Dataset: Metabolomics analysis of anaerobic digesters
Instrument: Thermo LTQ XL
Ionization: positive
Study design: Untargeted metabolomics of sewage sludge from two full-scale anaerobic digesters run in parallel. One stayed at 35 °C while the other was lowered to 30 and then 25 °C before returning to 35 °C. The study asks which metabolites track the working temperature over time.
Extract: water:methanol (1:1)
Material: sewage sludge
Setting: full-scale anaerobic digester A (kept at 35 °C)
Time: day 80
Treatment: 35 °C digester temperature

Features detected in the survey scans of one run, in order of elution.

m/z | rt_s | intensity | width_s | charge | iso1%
124.095 | 1335 | 1.7e4 | 20 | - | -
117.113 | 1336 | 1.9e4 | 25 | - | -
146.099 | 1336 | 1.7e4 | 15 | - | -
406.202 | 1336 | 9.9e3 | 42 | - | -
224.128 | 1336 | 7.8e3 | 34 | - | -
325.072 | 1337 | 1.8e4 | 42 | - | -
455.347 | 1337 | 1.7e4 | 14 | - | -
330.336 | 1337 | 8.2e3 | 21 | - | -
164.140 | 1339 | 1.7e4 | 8 | - | -
523.302 | 1339 | 7.5e3 | 12 | - | -
166.106 | 1340 | 2.5e5 | 117 | 1 | 6
192.141 | 1341 | 5.2e4 | 25 | - | -
183.047 | 1341 | 1.1e4 | 40 | - | -
95.024 | 1341 | 8.1e3 | 13 | - | -
286.121 | 1342 | 1.8e4 | 15 | - | -
194.117 | 1342 | 9.3e3 | 9 | - | -
146.094 | 1343 | 1.5e4 | 7 | - | -
81.987 | 1344 | 3.5e4 | 17 | - | -
268.103 | 1344 | 1.3e4 | 21 | - | -
81.044 | 1344 | 1.1e4 | 48 | - | -
286.107 | 1345 | 2.0e4 | 21 | - | -
166.115 | 1346 | 1.1e4 | 14 | - | -
302.305 | 1347 | 1.3e4 | 11 | - | -
281.189 | 1347 | 8.3e3 | 14 | - | -
114.091 | 1348 | 1.8e4 | 56 | - | -
358.368 | 1348 | 1.1e4 | 49 | - | -
83.060 | 1349 | 8.2e3 | 14 | - | -
286.120 | 1350 | 2.1e4 | 46 | - | -
326.068 | 1350 | 1.3e4 | 37 | - | -
96.921 | 1350 | 1.2e4 | 42 | - | -
66.149 | 1350 | 9.1e3 | 23 | - | -
165.109 | 1351 | 3.6e5 | 5 | - | -
88.075 | 1352 | 8.7e4 | 19 | - | -
120.966 | 1352 | 1.4e4 | 13 | - | -
164.171 | 1352 | 1.9e4 | 309 | - | -
502.373 | 1352 | 1.5e4 | 5 | - | -
267.171 | 1352 | 8.9e3 | 18 | - | -
286.106 | 1353 | 1.8e4 | 25 | - | -
449.216 | 1354 | 1.0e4 | 48 | - | -
105.042 | 1354 | 1.0e4 | 16 | - | -
182.031 | 1355 | 7.6e3 | 20 | - | -
178.125 | 1357 | 2.6e4 | 99 | - | -
112.895 | 1357 | 2.2e4 | 30 | - | -
458.349 | 1357 | 1.2e4 | 14 | - | -
286.128 | 1357 | 9.0e3 | 9 | - | -
289.113 | 1357 | 8.1e3 | 6 | - | -
165.109 | 1358 | 3.6e5 | 20 | - | -
609.175 | 1358 | 1.3e4 | 26 | - | -
123.091 | 1359 | 3.3e5 | 14 | - | -
247.209 | 1359 | 8.6e3 | 15 | - | -
194.117 | 1359 | 8.1e3 | 15 | - | -
164.121 | 1361 | 1.4e4 | 14 | - | -
192.141 | 1362 | 5.4e4 | 62 | - | -
60.057 | 1362 | 9.6e3 | 6 | - | -
370.331 | 1362 | 9.1e3 | 10 | - | -
328.321 | 1362 | 7.5e3 | 11 | - | -
146.093 | 1362 | 2.2e4 | 10 | - | -
372.347 | 1364 | 8.5e3 | 17 | - | -
246.206 | 1365 | 4.0e4 | 177 | - | -
384.082 | 1365 | 9.6e3 | 11 | - | -
123.091 | 1366 | 3.3e5 | 13 | - | -
167.963 | 1366 | 1.1e4 | 23 | - | -
288.117 | 1367 | 1.8e4 | 14 | - | -
325.069 | 1367 | 1.1e4 | 5 | - | -
131.162 | 1367 | 8.4e3 | 23 | - | -
59.059 | 1368 | 1.8e4 | 8 | - | -
325.073 | 1368 | 1.5e4 | 17 | - | -
120.966 | 1372 | 1.4e4 | 13 | - | -
164.124 | 1372 | 8.8e3 | 12 | - | -
105.042 | 1372 | 9.2e3 | 20 | - | -
164.106 | 1373 | 6.6e4 | 13 | - | -
571.219 | 1373 | 7.7e3 | 14 | - | -
268.097 | 1374 | 2.4e4 | 14 | - | -
124.095 | 1374 | 1.2e4 | 6 | - | -
274.274 | 1375 | 1.5e4 | 33 | - | -
243.287 | 1375 | 1.0e4 | 8 | - | -
268.103 | 1376 | 1.1e4 | 11 | - | -
224.128 | 1376 | 7.9e3 | 79 | - | -
60.063 | 1377 | 2.0e4 | 14 | - | -
325.072 | 1377 | 1.5e4 | 15 | - | -
146.093 | 1377 | 1.4e4 | 14 | - | -
370.331 | 1377 | 9.6e3 | 74 | - | -
204.141 | 1379 | 1.1e4 | 17 | - | -
326.067 | 1379 | 1.1e4 | 5 | - | -
104.107 | 1379 | 9.4e3 | 23 | - | -
64.015 | 1380 | 2.5e5 | 16 | - | -
164.140 | 1380 | 1.6e4 | 12 | - | -
267.172 | 1380 | 8.5e3 | 40 | - | -
146.094 | 1381 | 1.8e4 | 15 | - | -
288.117 | 1381 | 1.6e4 | 26 | - | -
330.336 | 1381 | 9.2e3 | 15 | - | -
372.347 | 1381 | 9.1e3 | 12 | - | -
123.091 | 1381 | 3.1e5 | 5 | 1 | 4
101.071 | 1381 | 7.6e4 | 126 | - | -
83.060 | 1381 | 8.3e3 | 16 | - | -
96.921 | 1383 | 8.2e3 | 15 | - | -
88.075 | 1385 | 1.0e5 | 42 | - | -
118.086 | 1385 | 9.6e4 | 31 | - | -
164.140 | 1385 | 1.7e4 | 20 | - | -
164.093 | 1386 | 8.3e3 | 11 | - | -
124.086 | 1387 | 1.1e4 | 14 | - | -
164.079 | 1388 | 2.1e4 | 16 | - | -
112.896 | 1388 | 1.8e4 | 22 | - | -
326.068 | 1388 | 1.1e4 | 10 | - | -
199.180 | 1389 | 1.1e4 | 7 | - | -
194.117 | 1389 | 7.8e3 | 13 | - | -
268.097 | 1390 | 1.9e4 | 8 | - | -
96.921 | 1390 | 1.2e4 | 12 | - | -
82.052 | 1390 | 8.4e3 | 8 | - | -
286.107 | 1391 | 1.7e4 | 40 | - | -
136.940 | 1391 | 2.8e4 | 51 | - | -
325.072 | 1391 | 1.6e4 | 31 | - | -
164.093 | 1392 | 9.0e3 | 20 | - | -
328.321 | 1392 | 8.6e3 | 24 | - | -
166.116 | 1393 | 1.1e4 | 30 | - | -
204.141 | 1393 | 8.7e3 | 32 | - | -
165.109 | 1394 | 3.5e5 | 6 | - | -
123.091 | 1394 | 2.8e5 | 9 | - | -
117.113 | 1395 | 2.9e4 | 9 | - | -
286.122 | 1395 | 1.2e4 | 15 | - | -
222.163 | 1396 | 8.4e3 | 24 | - | -
288.117 | 1397 | 1.1e4 | 43 | - | -
546.399 | 1397 | 8.2e3 | 18 | - | -
114.091 | 1399 | 1.7e4 | 21 | - | -
164.120 | 1400 | 1.6e4 | 17 | - | -
178.125 | 1401 | 2.2e4 | 31 | - | -
382.028 | 1401 | 1.2e4 | 44 | - | -
372.347 | 1401 | 9.2e3 | 34 | - | -
286.107 | 1401 | 1.6e4 | 7 | - | -
158.012 | 1402 | 9.8e3 | 13 | - | -
164.107 | 1403 | 8.7e4 | 4 | - | -
286.120 | 1403 | 2.4e4 | 5 | - | -
81.987 | 1403 | 2.1e4 | 51 | - | -
77.071 | 1403 | 9.2e3 | 11 | - | -
406.202 | 1403 | 9.2e3 | 62 | - | -
165.109 | 1404 | 3.2e5 | 19 | - | -
146.094 | 1404 | 1.9e4 | 18 | - | -
172.152 | 1404 | 7.7e3 | 16 | - | -
60.044 | 1405 | 3.4e5 | 7 | - | -
120.966 | 1405 | 1.3e4 | 8 | - | -
104.107 | 1406 | 7.8e3 | 25 | - | -
83.060 | 1411 | 8.4e3 | 23 | - | -
150.094 | 1411 | 1.2e4 | 41 | - | -
146.099 | 1411 | 9.1e3 | 6 | - | -
399.999 | 1411 | 8.9e3 | 23 | - | -
131.162 | 1411 | 7.9e3 | 13 | - | -
378.321 | 1411 | 7.5e3 | 14 | - | -
204.994 | 1414 | 1.5e4 | 50 | - | -
326.067 | 1414 | 1.3e4 | 15 | - | -
449.216 | 1414 | 1.0e4 | 23 | - | -
164.106 | 1415 | 7.6e4 | 4 | - | -
105.042 | 1415 | 8.6e3 | 16 | - | -
130.058 | 1415 | 8.0e3 | 15 | - | -
123.091 | 1416 | 2.4e5 | 38 | - | -
151.096 | 1416 | 9.2e3 | 14 | - | -
158.012 | 1416 | 8.1e3 | 21 | - | -
286.107 | 1418 | 1.4e4 | 21 | - | -
146.099 | 1419 | 1.4e4 | 10 | - | -
164.095 | 1420 | 8.5e3 | 5 | - | -
60.044 | 1420 | 3.3e5 | 3 | - | -
95.024 | 1420 | 7.9e3 | 8 | - | -
165.109 | 1421 | 2.9e5 | 4 | - | -
176.139 | 1421 | 4.8e4 | 65 | - | -
146.093 | 1421 | 2.5e4 | 7 | - | -
267.171 | 1421 | 1.2e4 | 10 | - | -
330.336 | 1421 | 9.1e3 | 48 | - | -
120.966 | 1422 | 7.8e3 | 14 | - | -
64.015 | 1424 | 3.0e5 | 45 | - | -
164.080 | 1424 | 1.2e4 | 5 | - | -
242.087 | 1424 | 1.1e4 | 20 | - | -
114.892 | 1425 | 8.1e3 | 46 | - | -
178.125 | 1426 | 1.5e4 | 34 | - | -
208.990 | 1426 | 7.7e3 | 12 | - | -
286.120 | 1427 | 1.5e4 | 20 | - | -
164.140 | 1427 | 1.2e4 | 8 | - | -
286.129 | 1427 | 8.1e3 | 12 | - | -
268.103 | 1428 | 1.2e4 | 54 | - | -
286.123 | 1428 | 8.3e3 | 13 | - | -
101.071 | 1429 | 7.8e4 | 74 | - | -
114.091 | 1430 | 1.6e4 | 48 | - | -
358.368 | 1431 | 1.1e4 | 16 | - | -
81.987 | 1432 | 1.7e4 | 16 | - | -
146.093 | 1432 | 1.6e4 | 12 | - | -
526.430 | 1433 | 8.9e3 | 27 | - | -
88.075 | 1435 | 1.1e5 | 30 | - | -
164.099 | 1435 | 1.1e4 | 9 | - | -
287.116 | 1436 | 9.3e4 | 26 | - | -
164.121 | 1436 | 1.1e4 | 30 | - | -
114.892 | 1436 | 8.4e3 | 16 | - | -
96.921 | 1436 | 8.2e3 | 33 | - | -
164.079 | 1437 | 9.3e3 | 4 | - | -
81.044 | 1439 | 1.0e4 | 37 | - | -
60.044 | 1440 | 3.2e5 | 5 | - | -
164.116 | 1440 | 2.2e4 | 23 | - | -
167.963 | 1440 | 8.5e3 | 33 | - | -
88.075 | 1441 | 1.3e5 | 21 | - | -
64.015 | 1442 | 2.1e5 | 7 | - | -
60.044 | 1442 | 3.6e5 | 12 | - | -
164.103 | 1442 | 2.0e4 | 17 | - | -
124.086 | 1442 | 1.0e4 | 87 | - | -
